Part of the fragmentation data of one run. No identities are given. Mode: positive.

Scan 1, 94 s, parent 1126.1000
peaks = [(205.0977, 999), (188.0706, 435), (206.1017, 150), (205.1395, 120), (144.0834, 116), (144.0453, 111), (779.4854, 111), (204.1123, 105), (133.0968, 101), (874.8244, 101), (142.1455, 94), (189.0746, 92), (146.0634, 86), (844.4966, 84), (924.7797, 82), (749.9307, 81), (860.6196, 75), (243.0526, 73), (227.0831, 71), (921.9945, 67), (923.1061, 58), (202.9807, 56), (160.8228, 54), (208.0500, 54), (707.1850, 54), (851.9529, 54), (920.0588, 49), (944.0285, 49)]

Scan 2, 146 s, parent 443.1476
peaks = [(233.0674, 999), (234.0710, 193), (298.1351, 130), (338.0991, 126), (183.1294, 116), (297.0652, 115), (130.0889, 106), (290.9576, 106), (113.0698, 105), (220.8680, 100), (419.0991, 98), (130.0958, 96), (330.9951, 96), (339.2441, 96), (143.0425, 95), (201.1354, 95), (318.2000, 93), (257.1624, 91), (348.6961, 90), (297.1196, 86), (359.2474, 85), (411.2136, 85), (101.0690, 83), (112.0449, 83), (383.1629, 83), (385.1888, 81), (189.1688, 80), (153.0638, 76)]

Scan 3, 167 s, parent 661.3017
peaks = [(245.1127, 999), (246.1100, 270), (286.1030, 171), (304.1133, 154), (126.0580, 151), (187.1088, 142), (187.1452, 114), (399.1859, 107), (400.2114, 105), (130.0460, 97), (371.1880, 94), (153.0982, 85), (215.1333, 82), (229.1536, 82), (238.7546, 82), (389.2069, 82), (307.0661, 81), (94.9672, 80), (216.0819, 79), (247.1255, 79), (203.0655, 77), (258.1145, 77), (482.1509, 77), (494.1444, 75), (257.1544, 74), (269.1567, 74), (305.0422, 74), (150.0198, 73)]

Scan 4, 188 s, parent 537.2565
peaks = [(277.1183, 999), (215.1386, 538), (243.1344, 527), (372.1805, 373), (424.1638, 251), (231.1095, 249), (166.0862, 237), (259.0931, 207), (537.2510, 185), (177.1007, 181), (295.1290, 180), (173.0897, 149), (136.0597, 143), (193.0958, 137), (241.0829, 131), (516.2453, 128), (388.9745, 123), (199.1838, 121), (102.0787, 114), (344.1936, 114), (249.1165, 111), (210.0933, 109), (259.1457, 109), (406.1725, 107), (129.1003, 105), (214.0910, 104), (452.0615, 104), (278.1213, 102)]

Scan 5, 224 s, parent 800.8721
peaks = [(229.1528, 999), (230.1542, 231), (644.0348, 147), (491.6604, 119), (231.1169, 115), (421.1201, 113), (489.7054, 113), (648.3639, 108), (129.0529, 106), (195.0536, 106), (363.1672, 100), (558.1293, 100), (767.9403, 96), (183.0166, 94), (625.4708, 94), (447.2229, 92), (798.3777, 90), (799.2429, 90), (180.1026, 88), (302.1506, 88), (328.2094, 88), (798.3328, 88), (557.3077, 82), (577.2813, 82), (279.1387, 80), (700.3558, 78), (217.1119, 76), (369.2227, 76)]

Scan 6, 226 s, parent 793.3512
peaks = [(229.1544, 999), (572.2867, 113), (230.1566, 109), (737.7971, 105), (231.1585, 96), (652.4151, 89), (359.4266, 85), (559.2454, 85), (584.2161, 85), (699.2459, 82), (327.0938, 81), (154.0811, 79), (328.2160, 79), (490.3123, 77), (573.3048, 75), (774.3208, 72), (316.1468, 69), (401.1148, 69), (488.0526, 69), (789.8353, 69), (403.2195, 68), (560.2677, 68), (663.4227, 68), (427.1909, 67), (443.2549, 65), (785.2834, 65), (207.1076, 64), (208.9855, 64)]

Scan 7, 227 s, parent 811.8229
peaks = [(229.1541, 999), (230.1604, 306), (328.2164, 102), (488.2854, 96), (47.0425, 90), (248.1485, 88), (218.1205, 85), (738.2993, 84), (549.4240, 81), (619.5836, 81), (559.2283, 79), (274.1069, 76), (64.8999, 75), (509.9866, 75), (617.2307, 75), (649.0584, 73), (485.9339, 72), (231.1621, 70), (244.9276, 70), (676.7855, 70), (593.7445, 69), (724.3502, 69), (769.3893, 69), (219.1551, 67), (412.1655, 67), (281.1414, 66), (383.2991, 66), (472.2122, 64)]

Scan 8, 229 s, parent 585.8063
peaks = [(300.1558, 999), (203.1020, 572), (301.1591, 352), (183.9400, 165), (540.0898, 141), (195.1156, 133), (528.9869, 133), (469.2409, 131), (520.2386, 129), (204.1291, 123), (529.2703, 121), (201.1214, 117), (459.1725, 115), (338.1066, 113), (340.1711, 113), (348.1880, 113), (115.0824, 111), (211.1434, 111), (326.2173, 111), (422.8922, 111), (450.1449, 111), (258.1387, 109), (300.2084, 109), (453.1610, 109), (457.7552, 109), (491.7704, 109), (204.1064, 107), (261.1527, 107)]

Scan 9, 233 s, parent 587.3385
peaks = [(286.1394, 999), (258.1446, 592), (302.2049, 463), (171.1141, 406), (287.1430, 307), (189.1210, 260), (428.2492, 254), (371.2318, 242), (413.1557, 195), (410.2387, 171), (145.0584, 150), (343.1596, 148), (408.1559, 146), (241.1258, 135), (298.1417, 135), (129.0990, 133), (240.1353, 133), (451.9430, 132), (310.2055, 128), (86.0942, 126), (353.2672, 124), (315.1694, 123), (253.0130, 121), (407.1566, 121), (116.0696, 115), (233.0730, 115), (465.1676, 115), (190.1324, 112)]

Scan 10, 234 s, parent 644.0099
peaks = [(300.1539, 999), (203.1031, 692), (245.1237, 251), (199.1894, 236), (270.1132, 227), (301.1497, 207), (402.1704, 191), (132.1010, 174), (487.9692, 169), (183.1487, 156), (281.2247, 149), (112.0575, 147), (227.1725, 147), (312.2324, 142), (157.0612, 140), (185.0740, 138), (357.2232, 138), (494.9580, 138), (152.0572, 136), (385.2059, 134), (187.1457, 131), (469.2451, 131), (298.1317, 127), (313.1111, 127), (373.1709, 127), (244.1412, 125), (438.2847, 125), (286.1461, 122)]

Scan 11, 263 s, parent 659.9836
peaks = [(437.1968, 999), (438.2003, 187), (283.0043, 155), (187.1349, 141), (339.2919, 133), (485.2158, 126), (540.9263, 126), (136.0760, 122), (243.1423, 122), (248.0453, 122), (491.8411, 122), (323.0800, 113), (622.0156, 111), (299.0833, 109), (379.8630, 109), (439.2384, 109), (541.9393, 107), (551.9758, 107), (383.0580, 102), (420.9855, 102), (429.2889, 102), (441.2779, 102), (616.8755, 100), (177.0479, 98), (448.9480, 98), (628.3973, 98), (204.0553, 96), (435.2275, 96)]

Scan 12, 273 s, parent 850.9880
peaks = [(437.1910, 999), (441.3106, 163), (231.1638, 162), (438.1992, 142), (104.1071, 101), (530.9227, 100), (373.1635, 93), (237.1420, 89), (221.1135, 87), (808.0034, 87), (340.2299, 84), (442.3283, 79), (483.3350, 79), (309.1949, 78), (452.1209, 78), (324.2244, 76), (227.9279, 73), (414.2305, 72), (608.2908, 72), (747.2872, 70), (253.1017, 68), (317.1728, 68), (453.1105, 68), (727.5748, 68), (744.1986, 68), (492.2468, 64), (639.1913, 58), (368.7494, 56)]

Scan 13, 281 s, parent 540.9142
peaks = [(354.9456, 999), (352.9488, 992), (379.0342, 719), (381.0354, 677), (353.9486, 481), (540.9161, 478), (538.9177, 419), (152.9996, 347), (380.0374, 227), (210.0663, 187), (274.0269, 159), (200.9547, 154), (412.1862, 150), (446.9207, 149), (355.0277, 134), (300.0434, 132), (506.8633, 132), (355.9493, 124), (412.2914, 121), (299.1058, 114), (337.1062, 114), (423.1624, 114), (202.9526, 112), (251.1261, 111), (461.9329, 104), (281.1551, 103), (292.9789, 103), (415.6519, 101)]

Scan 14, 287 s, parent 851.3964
peaks = [(437.1928, 999), (438.1985, 385), (439.1890, 142), (276.9348, 138), (455.2160, 114), (463.2754, 114), (119.0894, 111), (323.1839, 107), (416.2250, 102), (440.2037, 102), (465.2069, 99), (788.6301, 97), (439.2258, 95), (544.2466, 95), (814.0061, 95), (187.0617, 93), (284.8668, 90), (338.2458, 88), (393.2164, 85), (242.1455, 81), (279.7204, 81), (436.8009, 76), (787.2184, 76), (809.0074, 76), (819.8010, 73), (312.1871, 69), (675.0912, 69), (417.2745, 66)]

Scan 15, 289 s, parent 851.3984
peaks = [(437.1924, 999), (808.0053, 319), (438.1945, 266), (303.2227, 150), (337.2082, 146), (164.9246, 143), (297.1031, 141), (182.9279, 132), (439.2073, 132), (126.0537, 130), (437.2742, 130), (219.0287, 127), (574.9579, 125), (259.0434, 120), (518.2211, 116), (410.9439, 113), (441.1778, 111), (532.9673, 111), (175.0304, 109), (287.1896, 106), (444.9182, 106), (729.9520, 106), (218.0678, 102), (434.1211, 102), (455.2158, 102), (161.0194, 99), (540.0670, 99), (435.2649, 97)]

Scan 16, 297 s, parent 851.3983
peaks = [(437.1936, 999), (438.1996, 474), (249.1110, 125), (808.0012, 114), (384.2964, 109), (217.0652, 106), (399.1868, 106), (361.2306, 101), (652.7612, 97), (193.8425, 96), (303.2263, 96), (623.9609, 94), (211.0974, 91), (212.0891, 91), (161.0699, 86), (265.1642, 86), (330.1967, 86), (365.2083, 84), (169.0937, 81), (341.1656, 80), (437.2882, 80), (342.2018, 78), (354.1817, 78), (595.8491, 78), (826.7418, 78), (622.0259, 75), (645.0546, 75), (229.1480, 73)]

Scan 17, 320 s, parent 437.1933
peaks = [(437.1966, 999), (303.1193, 103), (319.2397, 101), (355.2169, 93), (353.1981, 89), (133.0645, 88), (198.1527, 79), (305.0110, 78), (336.8466, 75), (339.2398, 75), (372.9866, 75), (195.1229, 72), (383.1784, 70), (102.9763, 69), (279.9660, 68), (305.1291, 68), (336.9925, 67), (254.0384, 66), (259.0992, 64), (397.3020, 64), (153.0294, 63), (407.1686, 63), (146.9799, 62), (337.0801, 61), (284.0685, 59), (184.0721, 58), (211.9731, 58), (300.9215, 58)]

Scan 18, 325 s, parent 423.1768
peaks = [(142.9383, 999), (140.1476, 100), (226.1249, 97), (236.0933, 95), (227.1633, 94), (167.9969, 92), (311.1833, 92), (120.9053, 89), (307.2372, 86), (247.2321, 84), (241.1226, 77), (211.1868, 73), (256.1308, 72), (386.2705, 70), (302.2439, 69), (135.9277, 66), (395.1460, 66), (420.3455, 66), (154.9436, 64), (167.0527, 64), (419.1727, 64), (149.0283, 58), (271.1401, 53), (359.1179, 50), (419.2663, 50), (144.9436, 48), (365.2423, 48), (308.1786, 42)]

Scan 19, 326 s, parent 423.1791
peaks = [(142.9381, 999), (144.9371, 136), (160.9506, 120), (223.0537, 112), (226.0830, 104), (361.2076, 104), (211.0886, 97), (300.0741, 90), (293.0943, 84), (109.1062, 80), (345.1273, 77), (256.0862, 75), (421.2343, 75), (199.0857, 74), (377.3644, 74), (370.1476, 72), (102.0065, 71), (321.1393, 70), (146.9752, 68), (149.0258, 67), (337.2556, 65), (362.2473, 64), (279.1719, 62), (203.0854, 61), (323.1907, 58), (144.9771, 57), (196.0348, 57), (393.1806, 57)]

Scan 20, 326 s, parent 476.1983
peaks = [(337.2047, 999), (319.1907, 354), (355.2144, 354), (338.2103, 319), (98.0053, 114), (304.1232, 109), (196.9543, 105), (216.0049, 100), (214.9732, 99), (313.0796, 97), (250.1850, 96), (274.0182, 96), (320.1968, 93), (154.9361, 91), (340.2042, 90), (143.0022, 88), (320.2239, 88), (321.2218, 88), (356.2214, 87), (372.2118, 87), (135.0829, 84), (361.0641, 82), (106.9350, 81), (98.9837, 79), (119.0850, 79), (279.2018, 79), (306.2101, 79), (329.2833, 79)]

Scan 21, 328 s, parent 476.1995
peaks = [(337.2035, 999), (319.1913, 440), (355.2208, 339), (335.1632, 150), (332.3126, 143), (112.1059, 124), (205.1299, 122), (233.9903, 120), (267.0315, 120), (339.2414, 120), (353.1706, 120), (189.0184, 116), (209.1895, 112), (262.7482, 110), (201.1354, 108), (113.9826, 105), (333.2046, 103), (361.2375, 103), (109.0978, 101), (336.1796, 101), (357.2140, 99), (320.1971, 97), (322.9761, 97), (135.0830, 95), (161.1277, 95), (216.0002, 95), (439.1380, 95), (430.1208, 93)]

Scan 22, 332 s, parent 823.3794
peaks = [(437.1938, 999), (438.1941, 235), (439.2013, 111), (409.1800, 58), (423.3339, 52), (415.2089, 47), (744.2310, 45), (453.1612, 44), (282.1490, 43), (397.4529, 42), (590.2192, 42), (438.3765, 39), (410.1717, 38), (411.4074, 38), (438.8831, 38), (590.1757, 38), (382.9297, 37), (469.1592, 37), (611.2996, 37), (410.2873, 36), (317.0807, 35), (303.1115, 35), (440.2013, 34), (376.9861, 33), (408.3771, 33), (416.2111, 33), (529.8926, 33), (335.3746, 33)]

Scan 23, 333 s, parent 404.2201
peaks = [(331.1303, 999), (175.0171, 669), (275.0673, 304), (331.3209, 194), (332.1268, 194), (231.0793, 167), (151.0125, 156), (65.9870, 152), (371.0125, 146), (265.1414, 138), (166.9808, 134), (224.0821, 134), (193.0331, 131), (148.9992, 127), (266.0128, 127), (331.2232, 125), (387.1902, 125), (177.1802, 121), (191.1810, 121), (234.0818, 117), (387.2243, 117), (321.1821, 115), (319.3004, 113), (243.0649, 111), (318.9418, 111), (176.0191, 108), (239.0590, 106), (199.0773, 104)]

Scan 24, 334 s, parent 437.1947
peaks = [(437.1929, 999), (303.1201, 412), (304.1218, 90), (120.0903, 68), (178.0545, 54), (259.0944, 54), (264.2458, 50), (169.0467, 49), (355.1064, 49), (134.0732, 48), (255.1997, 46), (320.9544, 46), (161.0952, 43), (222.8966, 43), (223.1251, 43), (433.1156, 43), (121.0956, 41), (299.0629, 41), (130.0893, 41), (281.0118, 41), (152.0550, 40), (264.9474, 40), (169.1274, 39), (218.0709, 39), (191.1344, 38), (251.1986, 38), (351.3146, 38), (263.1741, 38)]

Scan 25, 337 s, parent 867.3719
peaks = [(453.1688, 999), (454.1709, 265), (455.1671, 124), (456.1720, 30), (453.3492, 16), (453.0263, 16), (437.1898, 14), (452.8219, 14), (111.0835, 13), (454.2871, 12), (415.2093, 12), (451.2532, 11), (457.0119, 11), (438.1925, 11), (447.3327, 10)]

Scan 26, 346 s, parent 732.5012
peaks = [(437.1937, 999), (184.0745, 629), (318.2979, 314), (439.1970, 194), (119.0843, 176), (193.1236, 176), (319.2957, 173), (281.1428, 153), (323.2552, 148), (335.2183, 143), (118.0915, 141), (392.9956, 141), (362.9402, 132), (347.1467, 127), (133.1037, 125), (134.0686, 125), (383.2800, 125), (416.2172, 120), (314.1429, 118), (437.2662, 118), (489.1120, 118), (333.1978, 116), (185.0742, 113), (246.0428, 113), (415.2426, 111), (421.2386, 111), (453.1487, 111), (279.2252, 109)]

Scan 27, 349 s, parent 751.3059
peaks = [(437.1931, 999), (438.1984, 237), (337.1054, 178), (339.2514, 113), (119.0834, 91), (335.2169, 75), (184.0734, 72), (338.2456, 71), (453.1781, 56), (415.2141, 53), (335.4147, 51), (437.2721, 51), (373.8857, 50), (129.0518, 47), (335.1781, 47), (440.2097, 46), (455.3472, 46), (350.0042, 45), (438.3308, 45), (291.2223, 44), (435.3325, 43), (339.1565, 42), (436.3812, 42), (135.0785, 41), (153.0492, 41), (204.0951, 41), (439.2484, 41), (440.8355, 39)]

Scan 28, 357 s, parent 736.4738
peaks = [(437.1966, 999), (438.1962, 408), (184.0727, 274), (321.2411, 122), (439.2035, 100), (453.1949, 90), (419.1819, 79), (381.0571, 75), (452.8184, 75), (118.0893, 73), (469.8655, 73), (322.2651, 72), (487.2627, 71), (337.2738, 70), (224.8891, 67), (273.1863, 66), (96.0610, 65), (361.2794, 62), (208.8336, 61), (497.2117, 61), (587.9757, 61), (186.0760, 59), (336.2670, 59), (369.6888, 59), (185.0769, 58), (340.8350, 58), (507.1583, 58), (437.1060, 57)]

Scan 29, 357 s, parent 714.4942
peaks = [(282.2783, 999), (437.1909, 501), (283.2834, 239), (300.2880, 157), (438.1999, 125), (214.9062, 108), (252.2738, 108), (473.1501, 108), (679.1924, 108), (264.2649, 105), (502.3486, 103), (281.8452, 97), (315.3522, 97), (280.1558, 94), (472.2599, 94), (407.1849, 92), (185.0741, 89), (577.5221, 87), (300.8941, 84), (363.9327, 82), (543.1430, 82), (583.1129, 82), (177.1164, 81), (204.0212, 81), (314.3717, 81), (211.2070, 79), (110.0926, 78), (238.9637, 78)]

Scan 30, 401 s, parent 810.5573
peaks = [(184.0729, 999), (133.0828, 155), (177.1158, 122), (551.4966, 120), (102.9200, 107), (187.0970, 99), (808.5704, 93), (335.2656, 88), (641.2689, 88), (211.1349, 86), (365.3109, 86), (302.1473, 85), (184.8201, 84), (327.1985, 84), (341.3288, 84), (146.9922, 82), (87.1079, 76), (436.1655, 70), (125.0026, 69), (185.0932, 69), (291.2271, 69), (205.0932, 67), (483.3221, 67), (625.5188, 66), (416.9822, 65), (484.3190, 65), (728.5031, 65), (126.0025, 63)]

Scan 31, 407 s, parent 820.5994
peaks = [(184.0732, 999), (133.0876, 241), (185.0736, 175), (820.5974, 159), (113.1350, 148), (177.1116, 113), (818.7115, 113), (221.1357, 107), (117.0899, 103), (104.1071, 94), (257.2440, 93), (504.3077, 90), (803.5682, 86), (301.2736, 80), (213.2193, 79), (668.8252, 72), (125.0048, 71), (464.3152, 70), (482.3238, 70), (155.0103, 67), (127.1496, 66), (341.3029, 65), (469.1678, 64), (495.2369, 64), (483.3874, 59), (214.2191, 58), (265.2320, 58), (139.8770, 57)]

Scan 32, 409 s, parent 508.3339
peaks = [(508.3313, 999), (133.0852, 504), (367.3179, 262), (195.0011, 190), (463.2761, 186), (461.2498, 145), (293.2910, 143), (124.1419, 141), (271.9330, 136), (371.0205, 134), (435.4561, 134), (369.3492, 130), (123.1120, 128), (506.5279, 128), (211.0888, 123), (291.2294, 121), (462.2750, 121), (109.1001, 119), (258.2796, 119), (339.3053, 119), (271.3237, 117), (291.0123, 117), (155.0674, 115), (270.3110, 115), (126.0695, 112), (205.0819, 112), (273.1242, 112), (124.0887, 110)]

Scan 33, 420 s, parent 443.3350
peaks = [(443.3345, 999), (261.1315, 198), (304.1646, 137), (174.1497, 130), (401.2581, 126), (129.0528, 124), (186.0921, 122), (339.2221, 122), (385.2083, 120), (162.9318, 116), (140.1451, 114), (296.2914, 114), (424.3166, 114), (206.1076, 112), (337.2043, 112), (379.2277, 112), (144.0785, 108), (167.1168, 108), (441.2250, 108), (142.9474, 106), (177.0928, 102), (98.9856, 100), (177.0425, 100), (271.3200, 100), (109.0750, 96), (270.2798, 94), (312.3026, 94), (420.3370, 94)]

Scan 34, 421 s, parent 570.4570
peaks = [(270.3181, 999), (133.0849, 625), (177.1112, 442), (349.1796, 156), (271.3180, 154), (109.1061, 131), (184.0710, 129), (265.1606, 127), (120.0870, 122), (123.1250, 118), (413.3163, 116), (294.2420, 115), (283.1711, 107), (135.1061, 106), (296.9966, 106), (244.1194, 104), (510.1615, 102), (194.1190, 100), (226.9444, 100), (282.1120, 100), (382.3539, 100), (380.7853, 98), (371.2206, 97), (533.4625, 97), (367.3280, 95), (171.1988, 93), (189.1305, 93), (272.3227, 93)]

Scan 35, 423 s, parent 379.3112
peaks = [(379.3085, 999), (133.0831, 94), (261.1718, 83), (195.1035, 78), (259.0720, 78), (166.9652, 77), (105.0013, 76), (377.3624, 75), (155.0622, 74), (105.0359, 72), (124.0819, 72), (171.1183, 72), (148.1172, 69), (295.2044, 68), (334.3414, 65), (120.0892, 64), (265.2675, 64), (279.1418, 63), (377.2870, 63), (167.0372, 62), (185.1416, 62), (285.1282, 62), (169.0961, 60), (357.2497, 59), (121.0605, 57), (331.2157, 57), (184.0829, 55), (180.9598, 53)]

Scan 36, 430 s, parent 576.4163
peaks = [(576.4152, 999), (321.2355, 304), (293.1080, 261), (132.1018, 241), (277.2191, 238), (374.2240, 228), (239.0160, 225), (482.0379, 215), (178.0119, 208), (184.0732, 208), (201.9963, 192), (325.0735, 192), (358.7939, 192), (383.3344, 192), (371.2617, 189), (301.1632, 185), (297.2847, 182), (323.1057, 182), (572.2776, 182), (333.2594, 175), (149.1302, 172), (388.3516, 172), (391.2754, 172), (307.1953, 169), (503.7486, 169), (243.0493, 165), (311.1447, 165), (574.3431, 165)]

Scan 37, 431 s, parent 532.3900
peaks = [(532.3844, 999), (195.0009, 340), (132.1033, 296), (140.1436, 162), (425.8857, 149), (207.1020, 147), (489.2877, 143), (530.3869, 137), (112.1102, 133), (381.6938, 126), (100.0824, 124), (136.0575, 124), (155.0524, 124), (256.2962, 124), (301.1632, 124), (263.1514, 118), (411.0205, 118), (181.1337, 116), (433.3428, 116), (435.4266, 116), (192.0202, 114), (316.1258, 110), (385.3491, 110), (415.2137, 110), (164.9299, 108), (435.1778, 108), (208.1273, 106), (343.2246, 106)]

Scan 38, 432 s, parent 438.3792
peaks = [(133.0854, 999), (239.1463, 342), (195.1287, 250), (135.0115, 150), (337.2484, 140), (128.1580, 126), (147.0138, 124), (177.1147, 122), (245.0629, 122), (163.1502, 120), (298.1971, 117), (152.1064, 115), (387.1813, 112), (151.0943, 107), (192.0615, 107), (345.2457, 107), (109.1021, 105), (134.0884, 103), (203.1053, 103), (364.3805, 103), (149.0753, 101), (157.1211, 101), (57.9712, 100), (105.0340, 100), (133.0623, 100), (341.3067, 98), (357.2445, 98), (140.0668, 96)]

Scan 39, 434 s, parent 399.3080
peaks = [(399.3086, 999), (184.0723, 251), (311.2973, 150), (391.3226, 98), (283.2184, 90), (200.9270, 86), (393.0271, 84), (97.1042, 82), (136.0714, 82), (362.3836, 82), (161.1354, 81), (217.0651, 81), (368.9479, 79), (281.9354, 77), (119.0817, 76), (362.7659, 74), (161.0951, 72), (190.9639, 72), (102.0587, 71), (255.2503, 71), (135.1155, 70), (341.2379, 70), (281.1816, 69), (170.9780, 67), (289.1805, 67), (175.1461, 66), (312.2993, 66), (143.0830, 65)]

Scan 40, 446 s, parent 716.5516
peaks = [(184.0746, 999), (577.5175, 473), (578.5216, 390), (177.1127, 322), (134.0916, 167), (133.0861, 160), (575.5021, 130), (576.5237, 118), (573.4857, 111), (239.1485, 105), (403.2921, 100), (435.3982, 95), (265.1741, 94), (353.2138, 93), (503.3568, 93), (415.2592, 90), (577.6069, 88), (265.2486, 85), (353.2682, 85), (659.3061, 85), (295.1162, 84), (299.9781, 84), (311.2188, 84), (419.3238, 84), (263.2356, 83), (239.2365, 81), (131.0660, 80), (135.8630, 80)]

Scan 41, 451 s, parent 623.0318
peaks = [(540.0117, 999), (623.0311, 907), (271.2254, 620), (413.9758, 375), (558.0104, 353), (133.0853, 336), (295.0852, 327), (617.5968, 314), (265.2706, 292), (350.2365, 284), (197.1920, 275), (348.2624, 275), (243.1765, 271), (604.3997, 271), (195.0926, 266), (267.2690, 266), (312.7668, 266), (273.1536, 262), (479.4390, 262), (338.0958, 257), (477.9864, 257), (294.0515, 244), (370.3352, 244), (291.2258, 240), (499.4261, 240), (226.2117, 231), (359.2046, 231), (577.7449, 231)]

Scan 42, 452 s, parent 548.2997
peaks = [(119.0858, 999), (545.4011, 280), (546.3989, 214), (135.0805, 184), (263.1282, 175), (133.0669, 151), (120.0890, 141), (129.0544, 112), (119.0655, 105), (72.9768, 82), (449.4156, 80), (383.3576, 76), (424.4715, 73), (217.2027, 70), (110.0988, 67), (287.1558, 67), (91.0530, 61), (308.2308, 61), (371.7632, 61), (103.0511, 60), (171.1183, 59), (486.3417, 59), (111.0411, 57), (127.0734, 57), (157.1002, 56), (177.0823, 56), (199.1089, 53), (282.1823, 53)]

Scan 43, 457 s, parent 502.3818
peaks = [(502.3770, 999), (368.3450, 255), (313.1255, 241), (89.0630, 207), (249.1486, 204), (147.1199, 199), (245.0616, 176), (257.0624, 176), (200.1136, 171), (363.2961, 171), (171.1132, 162), (297.1375, 162), (253.1555, 157), (123.1207, 148), (235.0225, 148), (421.2018, 148), (339.2188, 146), (341.0884, 146), (283.1081, 143), (223.0627, 140), (265.2418, 134), (372.1966, 132), (388.2812, 129), (130.0461, 126), (458.3638, 126), (500.2126, 126), (122.0907, 123), (247.1165, 123)]

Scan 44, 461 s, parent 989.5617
peaks = [(659.2888, 999), (351.2483, 399), (660.2917, 334), (353.2635, 323), (661.2962, 289), (677.3040, 193), (347.1875, 134), (351.2848, 134), (356.3172, 134), (637.3278, 126), (351.1670, 124), (637.2871, 124), (319.3005, 120), (531.2894, 120), (354.2766, 118), (746.5270, 118), (264.2684, 116), (857.4561, 116), (351.1395, 114), (355.2299, 114), (303.1674, 112), (317.0668, 110), (355.2824, 110), (659.3904, 106), (664.3198, 106), (692.4617, 106), (350.2606, 104), (648.6108, 102)]

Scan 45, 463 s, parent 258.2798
peaks = [(175.0635, 999), (147.0686, 221), (148.0569, 158), (119.0829, 138), (188.0738, 136), (189.0751, 134), (176.0681, 132), (48.9692, 125), (95.0526, 115), (186.0504, 108), (83.9208, 95), (184.0966, 93), (202.0812, 93), (120.0414, 91), (142.1763, 91), (214.1552, 87), (159.0882, 82), (229.0999, 82), (130.0484, 80), (190.0923, 80), (214.0418, 78), (146.0634, 71), (186.1059, 71), (102.0467, 69), (158.0619, 69), (242.1145, 63), (152.1407, 52)]

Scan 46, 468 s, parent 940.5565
peaks = [(659.2869, 999), (660.2904, 458), (301.1415, 316), (661.2803, 161), (637.2960, 145), (204.0894, 136), (738.7964, 122), (303.2407, 115), (337.3577, 114), (631.4454, 112), (755.6346, 110), (305.2169, 108), (304.2651, 107), (473.2841, 107), (531.2844, 101), (596.4359, 101), (407.2771, 100), (285.2491, 98), (307.1081, 94), (258.8226, 91), (340.2921, 91), (222.8933, 89), (353.3066, 89), (763.4904, 89), (555.2626, 87), (700.3167, 87), (546.3209, 86), (164.9194, 84)]

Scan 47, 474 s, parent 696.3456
peaks = [(581.2391, 999), (637.3031, 780), (659.2831, 500), (582.2479, 464), (638.3066, 456), (165.1125, 329), (184.0731, 191), (525.1780, 190), (166.0962, 167), (637.3686, 164), (394.1233, 160), (168.0793, 134), (123.0955, 125), (562.3024, 121), (111.0792, 120), (154.9435, 118), (319.1974, 114), (314.2801, 112), (136.0806, 110), (337.2884, 110), (413.0661, 110), (399.3216, 109), (637.4185, 105), (399.2342, 103), (553.5648, 103), (109.0730, 101), (300.9011, 101), (327.3025, 101)]

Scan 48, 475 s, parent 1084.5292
peaks = [(553.2573, 999), (554.2592, 572), (533.2817, 184), (253.1618, 145), (684.2736, 145), (98.9877, 143), (184.0830, 143), (452.2984, 141), (295.2661, 139), (445.3575, 134), (731.6015, 132), (154.1059, 125), (398.1903, 125), (868.5972, 125), (265.1414, 123), (730.7576, 120), (366.1431, 118), (612.6863, 118), (463.8528, 116), (903.5643, 114), (445.2830, 111), (603.5251, 111), (691.3006, 109), (695.1053, 109), (745.5493, 109), (376.3188, 107), (397.1971, 107), (443.1003, 107)]

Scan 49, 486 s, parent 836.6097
peaks = [(184.0738, 999), (185.0779, 187), (553.2620, 94), (577.5189, 94), (144.0715, 91), (539.4114, 88), (781.5922, 84), (775.5334, 75), (834.5636, 72), (135.1178, 70), (196.1268, 70), (308.1508, 69), (168.0640, 68), (582.3586, 67), (335.2292, 65), (519.0905, 65), (413.2643, 64), (323.1088, 62), (359.2209, 62), (158.0219, 60), (555.2468, 60), (573.4768, 58), (580.5434, 57), (205.0846, 56), (479.3405, 56), (836.6136, 56), (576.4911, 55), (140.0723, 54)]

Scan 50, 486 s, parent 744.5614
peaks = [(184.0743, 999), (603.5375, 197), (604.5409, 123), (125.0004, 87), (185.0760, 85), (605.5507, 77), (97.1022, 64), (221.1431, 64), (606.5505, 52), (602.5433, 48), (601.5234, 46), (742.5080, 46), (553.3079, 46), (146.9777, 45), (683.4913, 44), (267.2728, 43), (341.3075, 43), (109.1044, 42), (186.0812, 42), (600.5251, 42), (146.0658, 41), (111.0855, 40), (603.6963, 40), (108.0913, 39), (488.3254, 39), (142.9476, 37), (236.2308, 37), (559.4734, 37)]

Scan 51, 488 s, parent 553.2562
peaks = [(553.2615, 999), (223.0630, 335), (419.1830, 329), (355.0689, 271), (299.0541, 242), (281.0515, 227), (266.9991, 225), (227.0271, 214), (133.0852, 210), (326.7741, 172), (119.1197, 153), (185.0552, 148), (212.2424, 146), (280.2657, 144), (325.2703, 144), (173.0767, 140), (101.0651, 136), (104.1071, 136), (120.0893, 136), (245.1207, 136), (139.1492, 131), (184.0749, 131), (252.2700, 131), (119.0828, 129), (120.1067, 129), (285.0137, 125), (166.9191, 123), (185.0740, 123)]

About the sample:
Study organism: Pseudomonas aeruginosa group
Mass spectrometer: maXis
This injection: setting: pH 85; health: cystic fibrosis; material: sputum culture in artificial CF medium
Study: WinCF pH Experiments
Accession: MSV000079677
